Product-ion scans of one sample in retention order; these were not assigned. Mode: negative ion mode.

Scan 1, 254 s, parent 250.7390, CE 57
78.9189 65
80.9168 53
250.7390 100

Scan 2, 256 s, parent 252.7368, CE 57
78.9189 24
80.9169 100
103.9203 1
252.7369 96

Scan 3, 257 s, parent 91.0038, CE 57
51.3811 84
67.4957 99
76.1473 85
76.6270 82
84.1147 93
87.0464 100

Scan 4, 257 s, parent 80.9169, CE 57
80.9168 100

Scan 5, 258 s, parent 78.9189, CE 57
78.9189 100

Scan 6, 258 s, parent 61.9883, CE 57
61.9883 100

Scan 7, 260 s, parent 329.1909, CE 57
80.9167 6
104.8969 4
174.1720 4
220.1671 5
248.7427 6
265.7933 12
319.3897 5
329.1904 100

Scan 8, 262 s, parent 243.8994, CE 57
61.9883 100
71.9238 1
80.9168 6
89.9260 2
99.9256 1
103.9201 2
105.9208 1
122.8963 1
148.8654 1
151.9136 1
160.8062 1
162.8392 11
164.8355 2
185.9798 1
187.8598 2
197.9068 16
199.8476 4
243.8999 31

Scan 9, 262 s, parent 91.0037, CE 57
69.7471 100
72.4929 99
88.5894 93

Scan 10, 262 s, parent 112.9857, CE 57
68.9958 100
112.9857 4

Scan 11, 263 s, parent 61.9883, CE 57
61.9883 100

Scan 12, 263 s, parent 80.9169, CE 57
80.9169 100

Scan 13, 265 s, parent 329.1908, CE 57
71.0981 7
92.9939 7
224.2642 8
265.7946 7
329.1908 100

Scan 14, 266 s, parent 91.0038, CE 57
52.0598 73
52.2882 94
61.2184 73
75.6426 100
80.4386 81

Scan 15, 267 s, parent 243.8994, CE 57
61.9883 100
89.9258 3
103.9201 3
104.8978 1
151.9142 2
154.8976 1
159.9162 1
162.8389 2
197.9066 16
215.9182 2
243.9001 33

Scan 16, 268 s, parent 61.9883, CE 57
61.9883 100

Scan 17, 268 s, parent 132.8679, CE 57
62.9587 2
63.9677 2
112.1398 2
132.8679 100

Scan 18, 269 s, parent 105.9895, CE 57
57.5760 3
59.9964 100
68.1491 3
70.8191 4
72.1963 3
101.6919 4
105.9891 12

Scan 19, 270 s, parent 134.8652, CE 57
134.0471 3
134.8344 2
134.8654 100
134.8912 2
135.0309 1
135.0509 2

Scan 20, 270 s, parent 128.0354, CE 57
128.0354 100

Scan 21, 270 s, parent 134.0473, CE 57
65.0144 6
92.0254 11
107.0364 32
134.0471 100

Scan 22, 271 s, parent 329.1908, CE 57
52.5640 12
65.3493 11
65.4166 10
66.3171 10
104.8970 13
111.6376 11
329.1901 100

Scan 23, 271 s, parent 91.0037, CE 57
51.7678 86
52.4862 90
52.7741 90
59.5123 93
69.9058 84
70.3402 92
70.5920 89
72.6118 100

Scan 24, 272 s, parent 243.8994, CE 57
61.9883 100
89.9257 1
103.9201 3
105.9249 1
119.9236 1
151.9137 2
197.9064 15
215.9206 2
243.8999 36

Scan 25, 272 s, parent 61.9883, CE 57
61.9883 100

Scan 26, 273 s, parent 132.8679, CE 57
132.8378 1
132.8679 100
132.8925 2

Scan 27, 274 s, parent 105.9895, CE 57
57.3541 4
59.9964 100
101.8460 4
105.9894 14

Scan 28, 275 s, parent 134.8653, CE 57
134.0471 2
134.8314 1
134.8411 1
134.8654 100
134.8948 3
135.0507 1

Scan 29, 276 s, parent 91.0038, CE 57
72.0077 100

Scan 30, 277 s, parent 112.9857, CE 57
68.9958 100
112.9853 4

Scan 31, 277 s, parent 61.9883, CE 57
61.9883 100

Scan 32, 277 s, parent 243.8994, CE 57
61.9883 100
82.0186 1
89.9260 2
103.9205 4
151.9142 3
197.9064 19
205.9052 1
215.9198 2
243.8999 39

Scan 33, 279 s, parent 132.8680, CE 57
54.0392 1
132.8678 100

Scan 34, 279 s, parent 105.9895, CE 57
58.0588 4
59.9964 100
87.2975 4
105.9893 10

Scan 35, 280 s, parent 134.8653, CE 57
92.0251 1
107.0363 1
134.8654 100

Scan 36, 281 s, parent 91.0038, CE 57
73.4762 100

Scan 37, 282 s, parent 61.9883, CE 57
61.9883 100

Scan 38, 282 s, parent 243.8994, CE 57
61.9883 100
89.9257 2
103.9201 4
119.9238 1
151.9137 3
197.9068 14
215.9202 2
243.8998 31

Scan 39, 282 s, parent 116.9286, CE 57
73.0295 61
99.0089 6
99.9259 70
100.9256 2
116.9285 100

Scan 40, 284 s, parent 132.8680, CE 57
104.8963 1
113.9705 1
132.8679 100

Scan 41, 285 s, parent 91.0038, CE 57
56.9769 89
61.0573 100

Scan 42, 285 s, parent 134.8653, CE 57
134.0472 1
134.8293 1
134.8408 1
134.8654 100
134.8948 2

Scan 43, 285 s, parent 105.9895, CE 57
56.0450 3
59.9965 100
62.0064 4
105.9893 17

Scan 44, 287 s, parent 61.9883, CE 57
61.9883 100

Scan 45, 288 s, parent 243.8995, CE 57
60.0243 1
61.9883 100
89.9258 3
103.9202 3
110.0251 2
197.9067 20
206.9386 2
215.9198 2
243.9000 39

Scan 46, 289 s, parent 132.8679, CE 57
55.9910 1
111.0149 1
132.8679 100

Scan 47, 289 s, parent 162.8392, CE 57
61.9883 15
162.8392 100

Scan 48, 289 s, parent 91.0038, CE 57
83.9137 100

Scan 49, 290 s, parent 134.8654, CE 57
74.0916 1
92.0252 1
134.8655 100

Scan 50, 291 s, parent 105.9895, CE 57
50.5358 4
59.9964 100
62.4049 3
76.6876 4
93.5637 4
103.6819 3
105.9894 11

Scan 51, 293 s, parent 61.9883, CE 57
61.9883 100

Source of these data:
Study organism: Eggerthella lenta
Instrument: Thermo Q Exactive HF hybrid Orbitrap
This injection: chromatography: HILIC; ACQUITY UPLC BEH Amide (150 x 2.1mm,1.7um); time: 44; material: Bacterial culture supernatant
Title: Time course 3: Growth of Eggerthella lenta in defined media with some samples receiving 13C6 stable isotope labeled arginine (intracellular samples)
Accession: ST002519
